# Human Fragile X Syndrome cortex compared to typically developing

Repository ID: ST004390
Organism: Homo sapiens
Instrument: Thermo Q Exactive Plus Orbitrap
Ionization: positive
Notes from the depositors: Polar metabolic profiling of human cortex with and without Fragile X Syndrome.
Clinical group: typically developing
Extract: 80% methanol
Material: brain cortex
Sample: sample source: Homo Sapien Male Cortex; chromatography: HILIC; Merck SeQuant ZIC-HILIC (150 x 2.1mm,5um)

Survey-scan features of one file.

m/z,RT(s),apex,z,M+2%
120.081,127,1.9e6,-,-
158.118,127,1.7e6,-,-
229.155,127,1.7e6,1,-
176.074,127,1.5e6,-,-
243.134,127,1.3e6,1,-
192.102,127,1.0e6,-,-
198.149,127,9.5e5,-,-
245.138,127,8.2e5,-,-
126.092,127,7.7e5,-,-
186.112,128,2.5e6,1,-
195.123,128,2.1e6,1,-
171.113,131,2.3e6,-,-
212.095,133,1.5e7,1,1
158.096,134,2.8e6,-,-
162.058,137,3.4e6,1,5
118.086,138,6.2e6,-,-
114.092,138,5.6e6,1,-
229.064,138,2.4e6,-,-
144.982,138,2.0e6,-,-
146.980,138,8.8e5,-,-
265.118,144,2.0e6,-,-
152.071,149,5.3e6,1,-
192.069,153,2.6e6,1,5
144.066,153,2.6e6,-,-
151.097,153,1.6e6,1,-
100.076,156,1.8e6,1,-
155.154,162,2.7e6,1,-
171.149,163,7.5e6,-,-
74.097,163,3.7e6,-,-
144.982,163,3.6e6,1,41
158.096,163,2.8e6,1,-
104.107,163,2.3e6,1,-
215.154,163,1.8e6,1,-
171.113,163,1.7e6,-,-
86.097,163,1.2e6,-,-
111.092,163,9.6e5,1,-
124.059,165,1.4e6,-,-
113.108,166,1.4e6,-,-
88.076,170,3.3e6,-,-
136.039,170,8.3e5,-,-
104.071,172,9.0e5,-,-
123.055,175,1.8e8,-,-
153.066,175,3.1e6,-,-
74.097,176,8.6e6,1,-
88.076,176,4.1e6,-,-
157.079,176,2.7e6,1,5
185.111,176,1.1e6,-,-
136.039,178,1.3e6,-,-
123.050,178,1.2e6,-,-
80.050,179,1.6e6,1,-
123.060,179,1.5e6,-,-
171.149,180,5.6e6,-,-
74.097,180,5.3e6,-,-
123.055,182,2.4e8,1,-
124.052,182,1.7e6,1,-
153.066,185,9.4e6,-,-
98.985,185,1.1e6,-,-
136.039,186,1.5e6,1,-
86.097,191,1.4e6,-,-
153.066,193,1.5e7,1,1
247.108,193,1.9e6,-,-
172.097,193,1.1e6,-,-
246.170,196,1.5e6,1,-
104.071,196,1.2e6,1,-
250.093,196,9.2e5,1,-
148.043,198,6.8e6,1,5
113.108,198,1.7e6,-,-
155.154,199,3.4e6,1,-
158.096,199,2.9e6,-,-
215.154,199,2.7e6,1,-
104.107,199,2.3e6,1,-
116.071,199,2.1e6,-,-
111.092,199,1.7e6,-,-
139.123,199,1.3e6,-,-
185.111,199,8.3e5,-,-
98.985,202,1.2e6,-,-
176.038,204,1.0e6,-,-
150.058,205,9.7e5,-,-
171.149,211,8.0e6,-,-
74.097,211,4.3e6,-,-
116.071,211,3.7e6,1,-
157.079,211,2.0e6,-,-
170.081,211,1.6e6,-,-
139.123,211,1.1e6,-,-
111.092,211,1.1e6,-,-
88.076,212,3.4e6,-,-
144.982,212,3.0e6,-,-
151.061,214,1.3e6,-,-
158.096,217,4.0e6,1,-
139.123,224,1.2e6,-,-
170.081,225,4.8e6,1,-
157.079,225,1.4e6,-,-
271.074,227,3.5e6,1,-
151.061,227,1.2e6,1,-
113.108,228,1.8e6,-,-
232.154,230,8.7e6,1,1
111.092,230,9.4e5,-,-
144.982,231,4.5e6,-,-
146.980,231,2.0e6,-,-
123.055,236,2.2e6,-,-
